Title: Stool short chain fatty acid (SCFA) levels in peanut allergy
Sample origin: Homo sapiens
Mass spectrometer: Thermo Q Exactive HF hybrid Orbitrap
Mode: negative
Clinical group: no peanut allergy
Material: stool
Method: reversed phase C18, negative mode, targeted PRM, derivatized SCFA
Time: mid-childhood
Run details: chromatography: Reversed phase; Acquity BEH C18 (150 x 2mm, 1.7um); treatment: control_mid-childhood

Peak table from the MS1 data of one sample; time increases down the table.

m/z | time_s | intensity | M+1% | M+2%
390.9017 | 511 | 5.8e3 | - | -
271.1552 | 511 | 5.4e3 | - | -
299.1324 | 511 | 5.3e3 | - | -
345.8643 | 511 | 5.1e3 | - | -
417.9252 | 512 | 5.3e3 | - | -
320.8709 | 512 | 4.6e3 | - | -
294.1098 | 513 | 8.0e3 | - | -
193.9261 | 513 | 4.9e3 | - | -
171.8312 | 514 | 7.7e3 | - | -
366.8750 | 514 | 5.2e3 | - | -
202.9604 | 514 | 4.7e3 | - | -
468.8969 | 514 | 7.1e3 | - | -
265.9106 | 514 | 1.7e4 | - | -
209.8333 | 514 | 1.2e4 | - | -
365.8892 | 514 | 6.2e3 | - | -
207.0506 | 514 | 5.0e3 | - | -
174.9140 | 515 | 1.3e4 | - | -
171.8309 | 515 | 5.6e3 | - | -
237.9243 | 515 | 5.1e3 | - | -
202.9178 | 515 | 4.6e3 | - | -
244.8880 | 515 | 5.2e3 | - | -
350.8586 | 515 | 4.9e3 | - | -
229.1443 | 515 | 4.7e3 | - | -
462.8795 | 515 | 4.6e3 | - | -
179.9804 | 515 | 4.6e3 | - | -
470.1433 | 515 | 5.4e3 | - | -
168.8354 | 516 | 5.2e3 | - | -
239.9348 | 516 | 5.2e3 | - | -
163.8965 | 516 | 2.1e4 | - | -
331.1552 | 516 | 7.6e3 | - | -
171.8311 | 516 | 7.6e3 | - | -
288.9147 | 516 | 6.2e3 | - | -
210.9366 | 516 | 6.2e3 | - | -
366.1439 | 516 | 6.1e3 | - | -
360.8580 | 516 | 4.7e3 | - | -
267.8869 | 516 | 5.7e3 | - | -
196.9213 | 516 | 9.7e3 | - | -
402.8989 | 516 | 5.2e3 | - | -
255.1238 | 517 | 1.4e4 | - | -
255.0332 | 517 | 5.2e3 | - | -
310.8622 | 517 | 4.8e3 | - | -
234.9340 | 517 | 4.6e3 | - | -
366.8750 | 517 | 4.6e3 | - | -
297.1167 | 517 | 1.5e4 | - | -
249.9048 | 517 | 8.4e3 | - | -
181.0162 | 517 | 6.4e3 | - | -
197.0813 | 517 | 5.3e3 | - | -
184.8951 | 517 | 4.6e3 | - | -
292.9090 | 517 | 1.0e4 | - | -
453.2484 | 517 | 9.4e3 | - | -
255.8220 | 517 | 9.1e3 | - | -
271.1552 | 517 | 6.2e3 | - | -
387.1146 | 518 | 4.9e3 | - | -
299.0959 | 518 | 8.5e3 | - | -
213.1128 | 518 | 7.6e3 | - | -
312.9354 | 518 | 4.9e3 | - | -
235.8616 | 518 | 9.1e3 | - | -
232.7637 | 518 | 5.7e3 | - | -
323.0572 | 518 | 4.9e3 | - | -
301.9183 | 519 | 1.4e4 | - | -
165.9298 | 519 | 4.9e3 | - | -
377.8672 | 519 | 6.3e3 | - | -
389.8918 | 519 | 6.1e3 | - | -
266.9100 | 520 | 5.6e3 | - | -
314.9241 | 520 | 5.4e3 | - | -
156.0657 | 520 | 5.2e3 | - | -
290.9033 | 520 | 5.0e3 | - | -
382.8615 | 520 | 4.8e3 | - | -
174.9257 | 520 | 4.6e3 | - | -
236.8871 | 520 | 5.3e3 | - | -
231.0872 | 520 | 5.0e3 | - | -
293.8849 | 521 | 1.4e4 | - | -
345.9018 | 521 | 5.4e3 | - | -
280.0884 | 521 | 5.0e3 | - | -
381.0877 | 521 | 4.7e3 | - | -
347.0725 | 521 | 1.2e4 | - | -
237.9243 | 521 | 5.4e3 | - | -
447.2215 | 521 | 1.2e4 | - | -
339.1272 | 521 | 4.9e3 | - | -
174.9963 | 522 | 1.3e4 | - | -
167.1069 | 522 | 1.2e4 | - | -
235.9904 | 522 | 9.6e3 | - | -
209.9185 | 522 | 8.1e3 | - | -
181.0159 | 522 | 7.5e3 | - | -
321.9426 | 522 | 5.5e3 | - | -
187.0605 | 522 | 5.3e3 | - | -
343.8937 | 522 | 5.0e3 | - | -
185.0424 | 522 | 5.0e3 | - | -
215.9261 | 522 | 4.7e3 | - | -
283.1010 | 522 | 4.7e3 | - | -
174.0013 | 522 | 7.1e3 | - | -
330.1464 | 522 | 5.1e3 | - | -
241.1322 | 522 | 5.4e3 | - | -
385.8801 | 522 | 5.3e3 | - | -
162.8382 | 522 | 5.2e3 | - | -
327.8594 | 522 | 4.7e3 | - | -
222.8856 | 523 | 8.6e3 | - | -
411.8550 | 523 | 5.8e3 | - | -
424.8185 | 523 | 5.0e3 | - | -
292.8705 | 523 | 5.9e3 | - | -
202.9178 | 523 | 4.8e3 | - | -
380.2373 | 523 | 1.4e4 | - | -
224.8827 | 523 | 6.0e3 | - | -
258.1064 | 524 | 5.9e3 | - | -
153.9323 | 524 | 5.3e3 | - | -
171.8312 | 524 | 7.1e3 | - | -
160.8411 | 524 | 5.6e3 | - | -
179.9804 | 524 | 5.4e3 | - | -
214.1071 | 524 | 4.9e3 | - | -
345.8643 | 524 | 5.0e3 | - | -
462.8797 | 525 | 4.9e3 | - | -
373.9053 | 525 | 4.7e3 | - | -
409.1305 | 525 | 5.1e3 | - | -
199.9207 | 525 | 9.8e3 | - | -
198.0927 | 526 | 1.8e4 | - | -
181.0862 | 526 | 5.5e3 | - | -
373.1504 | 526 | 1.1e4 | - | -
342.1462 | 526 | 9.3e3 | - | -
247.0741 | 526 | 7.9e3 | - | -
267.8869 | 526 | 5.8e3 | - | -
390.9016 | 526 | 5.4e3 | - | -
166.9258 | 526 | 6.3e3 | - | -
237.8973 | 526 | 6.7e3 | - | -
314.9241 | 526 | 5.0e3 | - | -
268.8685 | 526 | 5.0e3 | - | -
345.9018 | 526 | 4.7e3 | - | -
174.9142 | 527 | 1.3e4 | - | -
230.8997 | 527 | 1.2e4 | - | -
341.1606 | 527 | 5.4e3 | - | -
169.8328 | 527 | 1.7e4 | - | -
263.8894 | 527 | 6.1e3 | - | -
196.8942 | 527 | 5.1e3 | - | -
245.1028 | 527 | 4.9e3 | - | -
185.0424 | 527 | 4.6e3 | - | -
369.9058 | 527 | 8.4e3 | - | -
292.9868 | 528 | 6.6e3 | - | -
243.9560 | 528 | 5.3e3 | - | -
419.1073 | 528 | 4.9e3 | - | -
356.1114 | 528 | 1.1e4 | - | -
425.1620 | 528 | 9.3e3 | - | -
377.8440 | 528 | 5.7e3 | - | -
316.8969 | 528 | 5.4e3 | - | -
361.2024 | 528 | 5.1e3 | - | -
226.9004 | 528 | 4.6e3 | - | -
299.1489 | 529 | 1.3e4 | - | -
269.1395 | 529 | 6.9e3 | - | -
325.1116 | 529 | 5.2e3 | - | -
171.8312 | 529 | 6.4e3 | - | -
273.1345 | 530 | 5.5e3 | - | -
235.9901 | 530 | 8.6e3 | - | -
174.9962 | 530 | 1.3e4 | - | -
373.1747 | 530 | 9.0e3 | - | -
184.8951 | 530 | 5.4e3 | - | -
190.0139 | 530 | 5.3e3 | - | -
269.0563 | 530 | 5.2e3 | - | -
433.8369 | 530 | 5.1e3 | - | -
189.0762 | 530 | 5.1e3 | - | -
286.9122 | 530 | 5.0e3 | - | -
305.1872 | 531 | 1.3e4 | - | -
171.8312 | 531 | 7.7e3 | - | -
167.9740 | 531 | 6.7e3 | - | -
492.7861 | 531 | 5.3e3 | - | -
168.9194 | 531 | 4.7e3 | - | -
363.7740 | 531 | 1.7e4 | - | -
361.7763 | 531 | 1.4e4 | - | -
355.1951 | 531 | 9.5e3 | - | -
190.9040 | 531 | 5.9e3 | - | -
494.7840 | 531 | 5.9e3 | - | -
187.8882 | 531 | 4.6e3 | - | -
365.7714 | 531 | 1.0e4 | - | -
233.9663 | 531 | 7.5e3 | - | -
271.1552 | 531 | 7.1e3 | - | -
290.9033 | 531 | 6.2e3 | - | -
345.1709 | 531 | 6.1e3 | - | -
343.8937 | 531 | 5.3e3 | - | -
388.8786 | 531 | 4.6e3 | - | -
327.9740 | 532 | 1.2e4 | - | -
344.1619 | 532 | 5.1e3 | - | -
391.8970 | 532 | 7.4e3 | - | -
416.2294 | 532 | 6.5e3 | - | -
344.1255 | 532 | 5.4e3 | - | -
345.8643 | 532 | 4.6e3 | - | -
257.1394 | 533 | 1.4e4 | - | -
358.1414 | 533 | 1.3e4 | - | -
353.1430 | 533 | 1.3e4 | - | -
174.9140 | 533 | 1.2e4 | - | -
460.8570 | 533 | 4.6e3 | - | -
425.1256 | 533 | 7.6e3 | - | -
472.1588 | 533 | 1.6e4 | - | -
165.8935 | 533 | 9.5e3 | - | -
349.1093 | 534 | 6.0e3 | - | -
277.9065 | 534 | 5.3e3 | - | -
227.1285 | 534 | 1.1e4 | - | -
179.9020 | 534 | 5.0e3 | - | -
210.9832 | 535 | 6.4e3 | - | -
432.8654 | 535 | 5.2e3 | - | -
156.0657 | 535 | 5.1e3 | - | -
214.0182 | 535 | 4.8e3 | - | -
255.0332 | 535 | 5.4e3 | - | -
173.1176 | 535 | 6.4e3 | - | -
356.1621 | 535 | 5.8e3 | - | -
377.2183 | 535 | 5.3e3 | - | -
360.8579 | 535 | 5.1e3 | - | -
299.0205 | 536 | 4.6e3 | - | -
365.8892 | 536 | 7.2e3 | - | -
266.9100 | 536 | 5.7e3 | - | -
191.0707 | 536 | 5.2e3 | - | -
252.8833 | 536 | 5.5e3 | - | -
153.9323 | 536 | 5.2e3 | - | -
159.1017 | 536 | 1.4e4 | - | -
180.8126 | 536 | 4.8e3 | - | -
343.8936 | 536 | 4.7e3 | - | -
314.1515 | 537 | 2.0e4 | - | -
420.8414 | 537 | 1.3e4 | - | -
159.8929 | 537 | 5.7e3 | - | -
210.9495 | 537 | 4.8e3 | - | -
381.1355 | 537 | 1.4e4 | - | -
273.9234 | 537 | 4.9e3 | - | -
355.1119 | 537 | 4.6e3 | - | -
201.0763 | 538 | 4.7e3 | - | -
469.1091 | 538 | 1.3e4 | - | -
344.1619 | 538 | 5.1e3 | - | -
180.9304 | 538 | 5.1e3 | - | -
498.0125 | 538 | 5.0e3 | - | -
257.1758 | 538 | 5.8e3 | - | -
314.1689 | 538 | 4.6e3 | - | -
324.1726 | 539 | 1.3e4 | - | -
269.0854 | 539 | 6.5e3 | - | -
345.9018 | 539 | 6.2e3 | - | -
468.8969 | 539 | 6.0e3 | - | -
171.8311 | 539 | 6.1e3 | - | -
313.1117 | 539 | 1.6e4 | - | -
305.0984 | 539 | 9.7e3 | - | -
359.1706 | 539 | 6.2e3 | - | -
264.9093 | 539 | 4.9e3 | - | -
232.7636 | 539 | 4.6e3 | - | -
361.2024 | 539 | 4.8e3 | - | -
425.1620 | 540 | 8.5e3 | - | -
297.1167 | 540 | 8.1e3 | - | -
180.0295 | 540 | 7.9e3 | - | -
371.1172 | 540 | 9.7e3 | - | -
286.9122 | 540 | 5.3e3 | - | -
184.8947 | 540 | 4.9e3 | - | -
439.1410 | 541 | 6.0e3 | - | -
170.8324 | 541 | 7.6e3 | - | -
171.8307 | 541 | 5.7e3 | - | -
318.8750 | 541 | 8.7e3 | - | -
259.1551 | 541 | 7.4e3 | - | -
345.2284 | 541 | 6.4e3 | - | -
224.8827 | 541 | 5.4e3 | - | -
224.9125 | 541 | 4.7e3 | - | -
390.9017 | 541 | 4.6e3 | - | -
390.8746 | 542 | 7.7e3 | - | -
358.8611 | 542 | 6.4e3 | - | -
389.8917 | 542 | 4.8e3 | - | -
273.1709 | 542 | 5.4e3 | - | -
259.9094 | 542 | 5.1e3 | - | -
295.8818 | 542 | 5.5e3 | - | -
415.2163 | 543 | 6.7e3 | - | -
356.8308 | 543 | 6.0e3 | - | -
351.9009 | 543 | 4.8e3 | - | -
174.9156 | 544 | 5.4e3 | - | -
168.8354 | 544 | 4.9e3 | - | -
312.0994 | 544 | 4.7e3 | - | -
424.8184 | 544 | 4.7e3 | - | -
167.8358 | 544 | 2.2e4 | - | -
409.1305 | 544 | 1.4e4 | - | -
339.1635 | 544 | 1.0e4 | - | -
187.9338 | 544 | 8.8e3 | - | -
268.0762 | 544 | 7.1e3 | - | -
328.8946 | 544 | 5.7e3 | - | -
169.0498 | 544 | 5.1e3 | - | -
392.8698 | 544 | 5.0e3 | - | -
267.8480 | 544 | 1.0e4 | - | -
329.8385 | 544 | 9.3e3 | - | -
284.9247 | 544 | 7.4e3 | - | -
365.8892 | 544 | 5.9e3 | - | -
219.8451 | 544 | 5.2e3 | - | -
201.0763 | 544 | 4.9e3 | - | -
223.9018 | 545 | 9.2e3 | - | -
316.8969 | 545 | 4.8e3 | - | -
153.9323 | 545 | 4.7e3 | - | -
487.2376 | 545 | 6.2e3 | - | -
189.9205 | 545 | 9.2e3 | - | -
160.9346 | 545 | 1.1e4 | - | -
387.1147 | 545 | 5.0e3 | - | -
369.1742 | 545 | 4.8e3 | - | -
343.8937 | 545 | 4.7e3 | - | -
345.8643 | 546 | 5.9e3 | - | -
190.9466 | 546 | 8.3e3 | - | -
356.1621 | 546 | 5.1e3 | - | -
365.8893 | 546 | 5.7e3 | - | -
468.8969 | 546 | 5.6e3 | - | -
328.1306 | 546 | 5.5e3 | - | -
261.8924 | 547 | 8.8e3 | - | -
366.1439 | 547 | 5.6e3 | - | -
255.1238 | 547 | 5.1e3 | - | -
235.9946 | 547 | 4.8e3 | - | -
377.8441 | 547 | 4.8e3 | - | -
358.1777 | 547 | 1.5e4 | - | -
359.1708 | 547 | 5.8e3 | - | -
322.8931 | 547 | 5.2e3 | - | -
425.1619 | 548 | 9.7e3 | - | -
171.8312 | 548 | 6.5e3 | - | -
282.9536 | 548 | 6.0e3 | - | -
341.1066 | 548 | 5.0e3 | - | -
398.8867 | 548 | 7.1e3 | - | -
470.1431 | 548 | 5.9e3 | - | -
327.8593 | 548 | 5.0e3 | - | -
443.2191 | 548 | 7.0e3 | - | -
174.9138 | 548 | 1.2e4 | - | -
342.0512 | 548 | 1.0e4 | - | -
235.8609 | 548 | 9.0e3 | - | -
204.9662 | 548 | 4.7e3 | - | -
314.9241 | 548 | 4.7e3 | - | -
330.8993 | 549 | 1.5e4 | - | -
174.9978 | 549 | 5.9e3 | - | -
344.9791 | 549 | 7.8e3 | - | -
369.8611 | 549 | 6.1e3 | - | -
246.1576 | 549 | 5.2e3 | - | -
168.8354 | 549 | 4.6e3 | - | -
283.1341 | 549 | 8.8e3 | - | -
344.0489 | 549 | 4.7e3 | - | -
201.9318 | 550 | 5.0e3 | - | -
200.9190 | 550 | 6.2e3 | - | -
235.8634 | 550 | 5.6e3 | - | -
261.8510 | 551 | 2.0e4 | - | -
265.8510 | 551 | 1.5e4 | - | -
222.0517 | 551 | 9.8e3 | - | -
200.9858 | 551 | 7.5e3 | - | -
159.8930 | 551 | 5.2e3 | - | -
190.9040 | 551 | 5.1e3 | - | -
185.1176 | 551 | 4.9e3 | - | -
393.0994 | 551 | 4.8e3 | - | -
252.8834 | 551 | 4.7e3 | - | -
187.0606 | 551 | 4.7e3 | - | -
466.1623 | 551 | 6.1e3 | - | -
188.9324 | 551 | 5.1e3 | - | -
459.8847 | 551 | 4.8e3 | - | -
171.8311 | 552 | 6.7e3 | - | -
415.1377 | 552 | 9.0e3 | - | -
388.8787 | 552 | 5.5e3 | - | -
322.8931 | 552 | 5.5e3 | - | -
184.8946 | 552 | 5.2e3 | - | -
313.1285 | 552 | 4.9e3 | - | -
360.8580 | 552 | 4.7e3 | - | -
165.0548 | 552 | 5.5e3 | - | -
332.9949 | 553 | 1.4e4 | - | -
285.1167 | 553 | 1.2e4 | - | -
187.9412 | 553 | 7.0e3 | - | -
292.8705 | 553 | 5.7e3 | - | -
282.1096 | 553 | 5.1e3 | - | -
196.8943 | 553 | 4.8e3 | - | -
334.9926 | 553 | 1.1e4 | - | -
379.1200 | 553 | 1.0e4 | - | -
237.1009 | 553 | 9.5e3 | - | -
297.1167 | 553 | 4.9e3 | - | -
152.0343 | 554 | 8.8e3 | - | -
255.1238 | 554 | 5.3e3 | - | -
234.1579 | 554 | 4.8e3 | - | -
264.9093 | 554 | 4.7e3 | - | -
341.1792 | 554 | 1.4e4 | - | -
210.9366 | 554 | 5.4e3 | - | -
153.9323 | 554 | 4.8e3 | - | -
235.8611 | 554 | 1.1e4 | - | -
174.9977 | 554 | 6.6e3 | - | -
253.9035 | 554 | 4.6e3 | - | -
275.0750 | 554 | 1.6e4 | - | -
174.9137 | 554 | 1.3e4 | - | -
335.1479 | 554 | 7.8e3 | - | -
395.9087 | 555 | 1.3e4 | - | -
365.8892 | 555 | 6.0e3 | - | -
179.9804 | 555 | 5.8e3 | - | -
198.9222 | 555 | 1.2e4 | - | -
234.7612 | 555 | 1.0e4 | - | -
272.8989 | 555 | 9.5e3 | - | -
390.9015 | 555 | 8.9e3 | - | -
162.9116 | 555 | 6.0e3 | - | -
310.1606 | 556 | 1.1e4 | - | -
181.0154 | 556 | 8.1e3 | - | -
327.0847 | 556 | 2.1e4 | - | -
321.1765 | 556 | 1.6e4 | - | -
339.1272 | 556 | 1.5e4 | - | -
227.9665 | 556 | 1.4e4 | - | -
360.1571 | 556 | 2.2e4 | - | -
333.1768 | 556 | 1.9e4 | - | -
420.0677 | 556 | 1.6e4 | - | -
151.0391 | 556 | 1.6e4 | - | -
375.8780 | 557 | 1.9e4 | - | -
257.9189 | 557 | 1.8e4 | - | -
388.0881 | 557 | 1.6e4 | - | -
283.0480 | 557 | 1.5e4 | - | -
209.0849 | 557 | 1.2e4 | - | -
209.9349 | 557 | 1.8e4 | - | -
375.1187 | 557 | 1.7e4 | - | -
382.0515 | 557 | 1.5e4 | - | -
347.0544 | 557 | 1.4e4 | - | -
341.1606 | 557 | 1.3e4 | - | -
346.0795 | 558 | 1.8e4 | - | -
182.9766 | 558 | 1.6e4 | - | -
